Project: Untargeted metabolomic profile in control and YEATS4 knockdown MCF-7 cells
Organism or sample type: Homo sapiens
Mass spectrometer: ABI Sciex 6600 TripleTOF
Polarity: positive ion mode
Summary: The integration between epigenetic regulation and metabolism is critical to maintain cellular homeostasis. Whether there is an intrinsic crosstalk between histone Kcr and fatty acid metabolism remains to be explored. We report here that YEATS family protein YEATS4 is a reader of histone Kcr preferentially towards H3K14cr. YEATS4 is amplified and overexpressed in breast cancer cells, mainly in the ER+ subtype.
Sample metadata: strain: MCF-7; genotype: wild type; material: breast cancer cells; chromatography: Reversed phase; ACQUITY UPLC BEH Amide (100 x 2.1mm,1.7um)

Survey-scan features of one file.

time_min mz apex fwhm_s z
8.12 574.323 3.4e3 5 -
8.12 957.522 3.3e3 3 -
8.12 930.739 2.7e3 3 -
8.12 320.010 1.3e3 10 -
8.13 717.899 7.8e3 6 2
8.13 1052.852 7.0e3 3 -
8.13 989.864 6.7e3 3 -
8.13 1053.045 5.7e3 3 -
8.13 933.872 5.7e3 3 -
8.13 1051.857 5.6e3 4 -
8.13 1053.418 3.0e3 5 -
8.13 935.095 2.9e3 3 -
8.13 330.086 2.8e3 23 -
8.13 130.101 2.8e3 6 -
8.14 134.031 2.3e3 18 -
8.14 935.260 1.5e3 3 -
8.15 480.797 7.8e3 3 2
8.15 234.096 1.8e3 4 -
8.16 1057.824 3.6e3 4 -
8.16 1057.698 3.3e3 6 -
8.16 628.354 2.6e3 3 -
8.16 531.155 2.5e3 9 -
8.16 1057.452 1.7e3 4 2
8.16 628.608 1.5e3 3 -
8.16 837.136 1.3e3 4 -
8.17 685.052 4.6e3 4 2
8.17 1057.571 3.0e3 5 2
8.17 587.479 2.1e3 4 -
8.17 822.463 2.0e3 4 -
8.17 1057.322 1.7e3 4 -
8.17 332.577 1.6e3 4 -
8.17 157.086 1.5e3 10 -
8.18 706.256 7.2e3 3 -
8.18 685.220 6.7e3 4 1
8.18 706.402 6.5e3 3 -
8.18 705.970 6.0e3 3 -
8.18 618.099 5.9e3 3 -
8.18 618.224 4.6e3 3 -
8.18 823.463 4.5e3 3 3
8.18 617.973 4.5e3 3 -
8.18 617.849 4.2e3 3 -
8.18 988.357 3.9e3 3 -
8.18 821.862 3.6e3 3 -
8.18 822.260 2.9e3 3 -
8.18 706.547 2.8e3 4 -
8.18 587.331 2.7e3 3 -
8.18 1027.573 1.9e3 3 -
8.18 587.620 1.7e3 4 -
8.18 147.084 1.6e3 5 -
8.18 469.088 1.3e3 22 -
8.18 744.771 1.3e3 3 3
8.18 618.354 1.2e3 4 -
8.19 706.114 8.2e3 3 -
8.19 832.124 7.8e3 4 -
8.19 621.096 7.7e3 4 1
8.19 993.148 7.1e3 4 -
8.19 831.624 6.6e3 6 3
8.19 621.847 5.3e3 4 -
8.19 823.627 4.7e3 3 3
8.19 997.946 4.7e3 5 -
8.19 998.346 4.4e3 4 -
8.19 988.158 3.8e3 4 -
8.19 822.067 3.6e3 3 -
8.19 987.957 3.4e3 3 -
8.19 831.455 2.9e3 6 1
8.19 721.250 2.1e3 2 -
8.19 684.887 2.0e3 3 -
8.19 715.245 1.9e3 4 -
8.19 844.458 1.8e3 3 3
8.19 715.390 1.7e3 8 -
8.19 721.106 1.5e3 3 -
8.19 735.246 1.5e3 3 -
8.19 706.687 1.4e3 3 -
8.19 1027.336 1.4e3 4 -
8.19 821.663 1.3e3 4 -
8.19 282.050 1.3e3 12 -
8.19 742.417 1.2e3 3 -
8.20 831.788 1.1e4 4 -
8.20 994.153 9.7e3 4 -
8.20 883.120 4.7e3 4 -
8.20 998.145 4.0e3 5 -
8.20 1103.897 3.6e3 4 1
8.20 887.513 2.5e3 5 -
8.20 712.251 2.3e3 5 -
8.20 888.125 2.0e3 3 -
8.20 857.453 1.8e3 4 2
8.20 883.924 1.8e3 5 -
8.20 835.448 1.8e3 6 -
8.20 834.452 1.7e3 7 3
8.20 997.545 1.7e3 5 -
8.20 888.319 1.5e3 3 -
8.20 844.293 1.5e3 3 3
8.20 721.392 1.5e3 5 -
8.20 834.289 1.4e3 8 3
8.20 841.120 1.3e3 3 3
8.20 857.788 1.3e3 3 1
8.20 720.961 1.3e3 3 -
8.20 1008.402 1.2e3 3 -
8.21 736.100 4.2e3 4 3
8.21 883.319 4.1e3 5 -
8.21 997.745 3.5e3 5 1
8.21 883.521 3.4e3 5 -
8.21 887.919 3.2e3 3 -
8.21 1103.648 2.7e3 4 2
8.21 883.724 2.7e3 5 -
8.21 1049.431 2.2e3 2 -
8.21 739.932 2.0e3 3 -
8.21 998.539 2.0e3 7 -
8.21 1104.398 1.9e3 5 -
8.21 712.112 1.7e3 3 -
8.21 715.665 1.7e3 4 -
8.21 735.933 1.4e3 3 1
8.21 1109.144 1.4e3 3 2
8.21 870.347 1.4e3 2 -
8.21 192.038 1.4e3 6 -
8.21 1000.936 1.2e3 3 1
8.21 1001.744 1.2e3 5 1
8.22 1054.387 4.8e3 3 1
8.22 736.263 4.4e3 3 -
8.22 189.141 4.1e3 8 -
8.22 284.043 3.1e3 41 -
8.22 712.391 2.9e3 3 -
8.22 736.602 2.4e3 5 -
8.22 715.381 1.6e3 4 -
8.22 663.710 1.5e3 3 -
8.22 663.549 1.5e3 3 -
8.22 892.114 1.2e3 3 -
8.24 358.199 1.0e4 16 1
8.24 116.074 7.1e3 70 -
8.24 998.554 2.0e3 7 -
8.24 375.241 1.6e3 6 -
8.25 401.158 1.5e3 8 -
8.25 770.931 1.3e3 3 -
8.28 279.696 1.9e3 11 -
8.28 129.106 1.6e3 15 -
8.28 192.039 1.6e3 42 -
8.28 656.872 1.2e3 4 -
8.29 400.163 5.6e3 59 -
8.29 298.108 1.8e3 21 1
8.30 176.128 9.3e3 81 1
8.30 1170.467 3.1e3 2 -
8.30 128.074 2.5e3 72 -
8.30 1175.425 2.1e3 3 1
8.30 760.429 1.2e3 5 -
8.31 570.577 1.7e3 5 2
8.33 1095.332 1.3e3 3 -
8.35 364.217 4.5e3 4 2
8.35 832.118 2.4e3 3 -
8.35 401.159 1.8e3 40 -
8.35 328.224 1.5e3 138 -
8.35 426.064 1.3e3 47 -
8.40 250.103 3.7e3 52 -
8.41 521.339 2.1e3 14 2
8.41 487.233 1.4e3 9 1
8.41 309.108 1.3e3 6 -
8.41 74.098 1.2e3 79 -
8.43 425.061 1.6e3 36 -
8.43 268.115 1.3e3 2 -
8.45 70.067 3.9e3 70 -
8.48 373.259 2.0e3 6 -
8.50 260.207 8.4e3 6 1
8.50 158.097 4.3e3 79 -
8.50 403.216 1.8e3 9 1
8.51 273.664 2.1e3 4 -
8.52 72.083 5.0e3 9 1
8.54 714.673 4.8e3 4 -
8.54 714.839 3.3e3 4 -
8.54 952.563 2.2e3 5 -
8.54 952.677 2.1e3 5 -
8.54 715.008 1.7e3 4 -
8.54 955.003 1.3e3 4 -
8.54 952.899 1.3e3 5 -
8.55 1071.511 2.4e3 4 -
8.55 779.826 2.0e3 5 -
8.55 659.775 2.0e3 3 -
8.55 859.705 1.7e3 4 -
8.55 952.787 1.6e3 5 -
8.55 955.116 1.5e3 5 -
8.55 1071.634 1.5e3 5 -
8.55 857.707 1.5e3 6 -
8.55 1071.379 1.3e3 5 2
8.55 1074.384 1.3e3 6 -
8.56 857.406 2.0e3 7 -
8.57 179.135 3.6e3 7 2
8.57 230.194 1.7e3 8 1
8.60 234.654 1.4e3 4 2
8.61 485.327 5.5e3 5 1
8.64 343.248 2.3e3 9 1
8.65 298.199 9.4e3 18 1
8.66 185.637 1.4e3 8 -
8.73 170.098 1.2e4 86 -
8.75 213.647 1.2e3 8 2
8.79 409.227 2.8e3 7 1
8.86 710.108 1.4e3 27 -
8.88 466.320 1.3e3 10 -
8.89 234.165 1.3e3 11 -
8.91 233.663 5.0e3 11 1
8.97 145.012 1.7e3 71 -
8.98 157.085 5.7e3 81 -
8.98 83.063 3.9e3 83 -
